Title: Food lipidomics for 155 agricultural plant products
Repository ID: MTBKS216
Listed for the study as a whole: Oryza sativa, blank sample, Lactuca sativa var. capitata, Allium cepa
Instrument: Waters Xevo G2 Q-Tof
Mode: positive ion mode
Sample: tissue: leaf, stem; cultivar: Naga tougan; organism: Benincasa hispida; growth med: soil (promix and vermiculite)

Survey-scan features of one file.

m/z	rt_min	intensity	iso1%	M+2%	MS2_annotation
798.6056	4.49	4.5e4	47	15
620.5309	4.49	1.9e3	-	-
906.5137	4.53	1.3e4	-	-
569.4400	4.53	3.6e3	-	-
568.4251	4.53	3.4e3	-	-
905.5049	4.53	3.3e3	-	-
570.4409	4.53	2.9e3	-	-
632.5229	4.59	7.3e4	45	-	DG 36:5, C39H66O5 [M+NH4]+
615.4974	4.59	5.4e3	-	-
786.5975	4.63	4.4e5	49	14	PC 36:2, C44H84NO8P [M+H]+
744.5510	4.63	4.5e4	44	5
824.6239	4.63	6.9e3	50	21
988.6940	4.63	5.2e3	66	-
1572.1919	4.63	4.8e3	-	-
597.4895	4.63	2.6e3	-	-
844.6508	4.66	4.3e3	-	-
781.5567	4.66	3.1e3	-	-
808.5884	4.66	2.3e3	64	-
537.5348	4.69	1.4e4	-	-
774.6014	4.69	1.1e4	41	-
889.5106	4.69	4.9e3	-	-
779.5473	4.69	2.0e3	-	-
907.5198	4.75	8.6e4	74	44
776.6124	4.75	1.0e4	46	-
569.4334	4.75	9.5e3	40	-
568.4251	4.75	7.4e3	-	-
906.5130	4.77	2.7e3	-	-
885.5418	4.77	1.9e3	-	-
608.5234	4.81	1.9e5	42	9
816.6556	4.81	3.7e4	52	-
591.4973	4.81	2.3e4	40	-
770.5682	4.81	1.2e4	45	-
800.6219	4.81	1.0e4	53	12
650.5673	4.81	9.2e3	-	-
613.4794	4.81	5.5e3	-	-
812.6153	4.85	2.0e4	46	-	PC 38:3, C46H86NO8P [M+H]+
573.4861	4.85	8.9e3	41	-
838.6379	4.85	3.3e3	-	-
634.5403	4.88	7.0e4	43	14
842.5916	4.88	7.0e3	51	-
599.5052	4.91	3.3e3	44	-
763.6064	4.91	2.3e3	-	-
451.3568	4.95	8.1e3	40	-
481.4936	4.95	2.0e3	26	-
891.5258	4.97	4.8e4	77	40
798.6420	4.97	7.8e3	40	-
788.6147	4.99	4.5e4	46	13	PC 36:1, C44H86NO8P [M+H]+
826.6488	5.02	2.7e3	-	-
429.3721	5.04	4.4e3	29	-
830.6735	5.05	1.1e4	56	8
610.5395	5.09	1.3e5	40	9	DG 34:2, C37H68O5 [M+NH4]+
663.4529	5.09	4.5e4	43	-
772.5866	5.09	1.5e4	61	13
680.4811	5.09	1.2e4	42	-
313.2727	5.09	9.3e3	-	-
721.5046	5.09	8.2e3	-	-
909.5368	5.09	8.2e3	49	24
652.5836	5.09	8.1e3	40	-
722.5162	5.09	6.1e3	26	-
337.2730	5.09	5.6e3	-	-
624.5572	5.09	2.9e3	51	-
903.5573	5.09	2.1e3	-	-
551.4263	5.12	3.5e3	-	-
575.5028	5.14	1.4e4	39	7
925.5327	5.14	2.4e3	-	-
497.4892	5.14	2.3e3	-	-
636.5547	5.16	2.4e4	45	17	DG 36:3, C39H70O5 [M+NH4]+
814.6304	5.16	9.3e3	-	-
844.6051	5.16	5.6e3	48	17
569.4335	5.16	2.0e3	-	-
885.5522	5.19	7.3e4	63	19
654.6021	5.19	2.7e4	-	-
554.4418	5.19	4.1e3	10	-
1341.8185	5.24	2.6e3	35	-
893.5413	5.26	1.0e6	71	37
894.6341	5.26	9.4e3	68	-
894.8859	5.26	3.9e3	52	-
894.6955	5.26	2.5e3	48	-
895.4172	5.27	6.1e3	-	-
893.8784	5.27	3.2e3	-	-
892.5341	5.29	1.2e5	-	-
844.6850	5.32	3.9e4	58	15	C48H93NO10 [M+H]+
798.5994	5.32	1.0e4	42	-	PE 40:3, C45H84NO8P [M+H]+
570.4410	5.32	9.9e3	42	8
907.5208	5.32	6.9e3	82	-
891.5318	5.32	6.2e3	-	-
937.5309	5.32	5.3e3	69	32
682.6326	5.32	3.4e3	-	-
552.4311	5.35	5.4e4	44	11
786.5996	5.35	5.1e3	42	-
852.6703	5.38	1.2e4	-	-
870.6214	5.38	7.7e3	-	-
951.5916	5.38	3.2e3	74	49
612.5549	5.41	1.7e4	38	-
758.5655	5.41	4.8e3	73	-	PC 34:2, C42H80NO8P [M+H]+
953.5743	5.41	4.5e3	63	-
931.5938	5.41	4.3e3	-	-
829.6853	5.41	2.2e3	-	-
808.6664	5.44	4.0e3	-	-
782.5669	5.44	2.6e3	-	-
535.4282	5.47	2.6e4	38	11
826.6766	5.47	2.4e4	50	-
749.6215	5.47	1.8e4	56	17
784.6588	5.47	1.1e4	57	-
668.6170	5.47	1.1e4	-	-
840.6450	5.47	2.4e3	66	-
875.5292	5.47	2.2e3	-	-
784.5852	5.47	2.2e3	-	-
545.5063	5.50	9.6e3	-	-
814.6320	5.50	3.2e3	-	-
976.7330	5.50	3.2e3	-	-
577.5160	5.50	2.3e3	-	-
852.6692	5.54	1.2e4	68	-
812.6145	5.54	7.3e3	50	-
893.5382	5.57	1.9e5	72	42
800.6122	5.57	4.6e4	-	-	PE 40:2, C45H86NO8P [M+H]+
638.5707	5.57	2.9e4	48	-	C39H76NO5+
802.6177	5.57	6.2e3	-	-
892.5337	5.61	1.5e4	-	-
525.5221	5.64	3.6e3	38	-
551.4212	5.64	3.5e3	-	-
563.5014	5.64	2.0e3	-	-
854.6820	5.67	8.6e4	-	-	C53H92NO7+
856.6914	5.67	1.7e4	-	-
507.5130	5.67	7.5e3	40	-
1576.1650	5.67	7.3e3	67	-
682.6308	5.70	2.4e5	49	13	C42H83NO5 [M+H]+
653.6241	5.70	3.0e3	-	-
915.5633	5.70	2.7e3	-	-
873.6421	5.70	2.6e3	-	-
1044.7684	5.72	9.6e3	56	36
740.6860	5.72	4.5e3	-	-
842.6595	5.72	4.2e3	-	-
741.6955	5.72	3.8e3	-	-
704.6114	5.72	2.0e3	-	-
756.5565	5.74	3.0e3	53	-
685.6309	5.74	2.0e3	-	-
872.7128	5.77	6.1e4	61	16	C50H97NO10 [M+H]+
826.6277	5.77	5.3e4	51	14	PE 42:3, C47H88NO8P [M+H]+
710.6601	5.77	5.4e3	32	-
816.6497	5.77	3.5e3	27	-
756.5466	5.77	3.1e3	52	-
1054.7859	5.77	2.4e3	-	-
780.5490	5.77	2.2e3	44	-
842.6714	5.79	7.4e3	58	10
1070.7918	5.79	2.4e3	88	-
664.5904	5.79	2.2e3	-	-
814.6286	5.81	1.1e4	38	-	C46H89NO8P+
870.5662	5.81	7.3e3	-	-
869.5584	5.81	6.9e3	-	-
887.5620	5.81	4.7e3	59	-
1000.7534	5.81	3.8e3	65	63
869.5524	5.83	8.9e3	-	-
1057.7227	5.85	4.7e3	49	-
1052.7709	5.88	4.9e4	79	28
684.6470	5.88	2.7e4	54	13	C42H86NO5+
831.6852	5.88	8.6e3	32	-
654.6342	5.88	2.2e3	-	-
517.2941	5.90	4.0e3	-	-
640.5860	5.90	3.5e3	-	-
666.6363	5.94	5.7e4	46	-
696.6460	5.94	2.6e4	51	13
854.6990	5.94	1.1e4	-	-
1002.7598	5.94	5.7e3	67	27
868.6857	5.94	3.6e3	44	-
551.4243	5.94	2.3e3	-	-
856.6976	5.97	8.9e4	60	18	C53H94NO7+
1047.7870	5.97	1.2e4	-	-
798.6355	5.97	1.2e4	65	19
887.7380	6.01	2.5e3	-	-
818.6769	6.03	3.4e3	49	-
841.6506	6.03	2.7e3	-	-
828.6437	6.06	7.2e4	54	-	PE 42:2, C47H90NO8P [M+H]+
831.6834	6.06	1.8e4	-	-
747.6041	6.06	1.6e4	63	18
783.6443	6.06	1.1e4	35	-
824.6795	6.06	4.2e3	-	-
823.6691	6.06	4.2e3	-	-
840.6564	6.06	3.0e3	-	-
766.6204	6.06	2.5e3	20	-
1028.7708	6.06	2.4e3	-	-
871.5695	6.12	1.3e6	58	18
668.6528	6.12	1.6e4	-	-
872.4603	6.12	1.3e4	-	-
872.6580	6.12	1.3e4	-	-
1054.7863	6.15	7.0e3	57	25
871.3504	6.15	2.1e3	-	-
832.6985	6.18	8.6e4	58	17	C51H90O7 [M+NH4]+
1022.7825	6.18	2.6e4	71	-	C59H108NO12+
401.2877	6.18	6.3e3	23	-
844.6911	6.18	2.7e3	-	-
710.6624	6.22	8.9e4	48	-	C44H88NO5+
782.6422	6.22	1.8e4	-	-
1048.7976	6.22	1.0e4	56	-
569.4337	6.22	9.9e3	36	-
568.4272	6.22	4.7e3	-	-
824.6847	6.22	2.4e3	-	-
768.6640	6.26	1.8e4	61	-
854.6630	6.26	1.4e4	55	22	PE 44:3, C49H92NO8P [M+H]+
859.5341	6.26	4.4e3	-	-
870.6979	6.26	3.1e3	-	-
165.1296	6.26	2.6e3	-	-
858.7173	6.29	1.6e4	74	19
766.6494	6.29	4.1e3	-	-
842.6634	6.32	8.2e3	56	-
893.5477	6.34	3.2e3	-	-
1030.7913	6.36	1.2e4	74	22
830.6566	6.36	2.5e3	-	-
712.6791	6.37	6.8e3	58	13
1074.8203	6.37	2.5e3	62	-
1460.9655	6.39	4.4e3	84	-
747.6066	6.39	2.0e3	-	-
648.6054	6.40	5.4e3	41	-
1024.8046	6.43	9.7e3	68	25
694.6689	6.43	8.7e3	43	18
1056.8101	6.43	3.1e3	92	-
724.6826	6.45	4.6e3	38	-
553.4382	6.47	4.6e4	43	8
552.4307	6.47	1.8e4	-	-
856.6788	6.55	1.8e4	50	30	PE 44:2, C49H94NO8P [M+H]+
829.7053	6.55	4.5e3	56	11
814.6706	6.57	5.8e3	69	14
1050.8229	6.57	5.4e3	68	17
1462.9760	6.60	4.2e3	91	-
782.6420	6.60	3.3e3	-	-
696.6830	6.62	2.8e3	-	-
893.5366	6.62	2.2e3	-	-
860.7330	6.65	1.5e4	60	17	C53H98NO7+
738.7001	6.68	4.5e3	48	8
738.6939	6.69	4.3e3	51	-
882.6918	6.76	5.3e3	51	18
1058.8186	6.76	2.6e3	56	-
870.6933	6.78	5.5e3	-	-
871.6969	6.79	3.2e3	-	-
749.6204	6.83	1.9e3	-	-
716.6675	6.84	6.4e4	61	17
805.5387	6.84	6.2e3	56	-
681.6322	6.84	4.3e3	-	-
698.6566	6.84	3.9e3	52	34
1464.9901	6.84	3.4e3	75	-
1052.8351	6.84	2.2e3	63	-
807.5394	6.86	7.2e3	45	13
864.6304	6.92	7.0e4	61	24
972.5305	6.92	2.2e3	-	-
486.7664	6.92	2.0e3	-	-
922.6812	6.93	4.7e3	61	24
867.6293	6.94	3.0e3	45	-
718.6864	6.99	2.2e3	69	-
519.5162	7.00	2.4e3	-	-
519.5083	7.01	2.5e3	-	-
884.7075	7.02	1.3e4	57	20	PE 46:2, C51H98NO8P [M+H]+
714.6540	7.04	8.8e3	46	12
855.5176	7.07	5.4e3	60	108
749.6154	7.07	3.3e3	-	-
766.6489	7.08	2.0e4	56	-
535.4286	7.09	1.2e4	-	-
748.6143	7.09	3.4e3	-	-
651.6279	7.11	3.4e3	49	-
840.6842	7.11	2.8e3	-	-
812.6535	7.13	6.9e4	59	17
854.6925	7.13	1.1e4	50	15
795.6276	7.13	1.1e4	56	15
197.0810	7.13	4.9e3	-	-
882.6994	7.13	2.0e3	-	-
698.5857	7.15	1.1e4	59	12
853.6822	7.15	1.1e4	-	-
901.5282	7.15	3.7e3	73	104
841.6921	7.15	2.9e3	38	-
859.5384	7.17	3.5e3	-	-
750.6275	7.17	2.6e3	-	-
751.6386	7.17	2.6e3	-	-
768.6605	7.19	1.1e4	50	15
890.7224	7.21	1.1e5	64	22
932.7638	7.21	1.5e4	50	15
918.7537	7.21	4.9e3	57	-
895.6807	7.21	3.0e3	-	-
960.7676	7.21	2.5e3	72	-
904.7366	7.21	2.2e3	67	-
896.6961	7.21	2.1e3	-	-
931.7506	7.22	8.3e3	-	-
1006.8067	7.22	2.9e3	-	-
896.6715	7.22	1.9e3	45	-
898.7282	7.25	2.0e3	44	43
878.7186	7.28	2.2e3	-	-
594.4778	7.28	7.0e3	44	-
381.4102	7.29	2.5e3	-	-
840.7053	7.31	5.9e3	51	-
637.6472	7.32	1.9e4	48	11
696.7192	7.32	3.3e3	45	-
695.7013	7.33	1.8e3	-	-
866.7201	7.38	6.4e3	65	23
892.7363	7.46	3.0e5	63	22	TG 54:8, C57H94O6 [M+NH4]+
934.7747	7.46	2.3e4	56	17
933.7648	7.46	2.1e4	-	-
920.7710	7.46	7.8e3	-	-
1008.8254	7.46	4.5e3	-	-
897.6928	7.46	3.6e3	90	-
962.7803	7.46	3.2e3	55	-
873.5954	7.46	3.0e3	55	-
906.7549	7.46	2.9e3	58	-
784.7316	7.49	3.6e4	63	19
875.6054	7.49	3.1e3	-	-
855.7251	7.53	1.9e3	37	-
916.7922	7.55	2.9e3	-	-
679.6578	7.56	9.4e3	48	-
704.6348	7.56	4.0e3	-	-
880.7322	7.56	3.6e3	-	-
842.7211	7.58	1.3e4	59	21	TG 50:5, C53H92O6 [M+NH4]+
1009.8414	7.59	2.4e3	-	-
391.2845	7.61	1.9e3	27	-
537.4420	7.62	1.1e5	36	8
668.6535	7.62	1.9e3	30	-
536.4357	7.63	9.4e4	-	-
535.4288	7.63	2.2e4	-	-
581.4338	7.63	1.8e4	42	9
553.4397	7.63	9.8e3	41	11
444.3718	7.63	2.2e3	-	-
1179.7822	7.63	2.0e3	-	-
595.4822	7.65	2.5e3	33	-
782.7179	7.67	4.9e3	-	-
868.7354	7.70	1.5e5	57	20	TG 52:6, C55H94O6 [M+NH4]+
910.7760	7.70	1.3e4	-	-
909.7656	7.70	1.1e4	-	-
939.7837	7.70	2.0e3	-	-
894.7506	7.74	3.1e5	62	21
665.6765	7.74	3.4e4	48	-
936.7879	7.74	2.5e4	45	18
935.7790	7.74	2.2e4	-	-
899.7071	7.74	4.4e3	65	-
818.7140	7.81	3.5e3	51	-
882.7463	7.83	2.8e3	-	-
921.7603	7.83	2.7e3	-	-
880.7089	7.83	2.1e3	-	-
994.8521	7.83	1.9e3	-	-
749.6196	7.86	1.7e4	56	-
844.7330	7.86	9.6e3	59	-
772.6032	7.86	4.4e3	-	-
787.5718	7.86	2.2e3	-	-
766.6451	7.89	6.5e5	57	18
857.5179	7.89	2.2e4	56	15
855.5164	7.89	2.0e4	45	-
808.6902	7.89	9.6e3	50	17
780.6603	7.89	2.3e3	-	-
1036.8671	7.92	1.9e3	78	-
884.7689	7.95	2.4e3	-	-
679.6915	7.95	2.3e3	-	-
870.7505	7.98	1.7e5	59	19
912.7915	7.98	1.5e4	49	23
911.7778	7.98	1.4e4	-	-	C57H103N2O6+
707.6887	7.98	8.4e3	57	-
986.8351	7.98	2.6e3	-	-
896.7676	8.04	2.2e5	62	23	TG 54:6, C57H98O6 [M+NH4]+
938.8060	8.04	2.0e4	51	-
937.7942	8.04	1.5e4	-	-
925.8036	8.04	4.8e3	-	-
901.7257	8.04	4.6e3	62	-
966.8153	8.04	3.8e3	-	-
1012.8495	8.04	3.1e3	-	-
910.7837	8.04	2.8e3	-	-
679.6579	8.08	1.3e4	48	11
696.6869	8.08	6.2e3	32	-
737.7089	8.08	3.6e3	-	-
697.6851	8.08	2.7e3	-	-
820.7335	8.10	3.5e3	72	32
924.7959	8.12	3.5e3	-	-
922.7853	8.14	5.5e3	68	-
682.6459	8.17	4.0e3	54	16
884.7679	8.17	2.4e3	60	-
738.7594	8.17	2.4e3	-	-
409.4371	8.17	2.0e3	-	-
693.7095	8.18	3.5e4	52	13
752.7750	8.18	6.0e3	37	-
751.7641	8.18	4.5e3	-	-
437.4692	8.19	3.9e3	27	-
846.7525	8.22	3.5e4	58	16	TG 50:3, C53H96O6 [M+NH4]+
888.7897	8.22	4.4e3	40	20
887.7787	8.22	2.9e3	-	-
872.7671	8.26	1.4e5	62	20
914.8070	8.26	1.7e4	50	14
913.7955	8.26	9.8e3	-	-
988.8525	8.26	2.7e3	58	-
898.7828	8.33	1.3e5	66	22	TG 54:5, C57H100O6 [M+NH4]+
940.8215	8.33	1.5e4	51	21
939.8109	8.33	1.1e4	-	-
926.8161	8.33	5.2e3	64	27
1014.8652	8.33	2.6e3	65	25
903.7419	8.35	3.7e3	55	-
796.7386	8.35	2.2e3	-	-
968.8273	8.37	2.3e3	68	35
992.8404	8.37	1.9e3	38	-
672.6299	8.38	2.6e3	62	-
735.7190	8.43	1.2e4	56	16
924.7980	8.43	6.8e3	64	-
752.7469	8.43	1.9e3	56	-
994.8550	8.45	6.9e3	62	22
822.7546	8.45	3.6e3	-	-
794.7871	8.45	2.8e3	36	-
886.7748	8.49	2.0e3	67	-
848.7650	8.51	3.0e4	60	20	TG 50:2, C53H98O6 [M+NH4]+
890.8027	8.51	5.4e3	58	-
